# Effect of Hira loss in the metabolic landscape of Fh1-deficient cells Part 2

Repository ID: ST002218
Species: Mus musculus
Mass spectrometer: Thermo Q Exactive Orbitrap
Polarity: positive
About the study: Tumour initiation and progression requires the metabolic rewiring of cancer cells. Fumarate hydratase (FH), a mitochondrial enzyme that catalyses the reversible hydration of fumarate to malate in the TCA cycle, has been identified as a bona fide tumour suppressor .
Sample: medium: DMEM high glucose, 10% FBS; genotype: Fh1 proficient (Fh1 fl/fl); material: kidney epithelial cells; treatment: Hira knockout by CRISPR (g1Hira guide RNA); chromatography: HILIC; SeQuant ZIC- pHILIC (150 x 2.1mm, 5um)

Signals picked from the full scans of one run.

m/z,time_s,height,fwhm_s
84.507,74,6.1e5,12
765.561,74,6.0e5,10
87.624,74,5.5e5,10
824.615,74,5.3e5,13
84.061,74,5.1e5,11
610.185,74,4.7e5,6
190.145,74,4.4e5,9
84.732,74,3.6e5,13
82.732,74,3.5e5,15
87.287,74,2.9e5,16
82.730,74,2.3e5,14
90.065,74,2.2e5,13
811.050,74,1.9e5,11
87.063,74,1.9e5,6
821.624,75,1.2e6,13
811.666,75,1.1e6,16
81.504,75,1.1e6,13
81.170,75,1.1e6,15
678.478,75,8.3e5,13
675.441,75,7.3e5,13
714.507,75,7.1e5,10
81.169,75,7.1e5,14
125.000,75,7.0e5,18
485.290,75,6.8e5,19
618.401,75,6.7e5,18
87.509,75,6.7e5,13
82.956,75,6.7e5,16
714.543,75,6.1e5,18
816.592,75,5.3e5,9
87.174,75,5.1e5,13
536.166,75,5.0e5,9
82.954,75,4.6e5,13
113.133,75,4.5e5,15
78.173,75,2.7e5,10
78.503,75,2.4e5,7
735.462,75,2.3e5,7
851.546,75,2.2e5,10
83.066,75,2.2e5,13
189.642,75,1.8e5,9
689.559,76,1.2e6,16
700.573,76,1.2e6,15
676.492,76,1.2e6,11
741.480,76,1.1e6,10
634.453,76,9.8e5,10
84.395,76,8.9e5,14
764.558,76,7.2e5,9
688.527,76,6.7e5,7
692.522,76,6.5e5,18
862.630,76,6.2e5,11
794.568,76,6.1e5,15
785.651,76,6.0e5,18
752.522,76,5.7e5,9
781.593,76,5.4e5,20
761.661,76,5.3e5,11
79.841,76,5.2e5,13
609.401,76,5.0e5,7
807.518,76,4.9e5,7
826.630,76,4.8e5,9
71.084,76,4.5e5,4
81.282,76,4.1e5,14
90.066,76,3.8e5,13
826.667,76,3.6e5,15
822.599,76,3.3e5,15
81.618,76,2.9e5,9
78.278,76,2.8e5,16
79.840,76,2.7e5,15
71.085,76,2.6e5,14
81.281,76,2.5e5,14
83.067,76,2.4e5,11
87.735,76,1.9e5,6
81.617,76,1.9e5,10
799.640,78,1.2e6,16
813.681,78,1.1e6,18
590.427,78,1.0e6,15
716.436,78,1.0e6,14
820.645,78,9.2e5,15
629.386,78,7.0e5,14
167.034,78,5.7e5,20
764.598,78,5.6e5,11
78.280,78,5.3e5,13
86.952,78,5.2e5,14
425.364,78,1.9e5,10
414.322,79,1.2e6,13
370.355,79,6.9e5,8
121.029,79,5.0e5,10
78.174,79,4.3e5,14
563.347,79,4.0e5,14
482.405,79,3.8e5,14
749.585,79,3.8e5,10
729.592,79,3.4e5,16
731.605,79,2.7e5,9
738.447,80,7.7e5,11
677.495,80,3.9e5,16
370.332,80,3.6e5,15
328.212,81,1.1e6,9
780.459,81,8.6e5,13
379.248,81,8.5e5,13
359.165,81,7.8e5,9
380.337,81,7.2e5,10
107.049,81,6.9e5,14
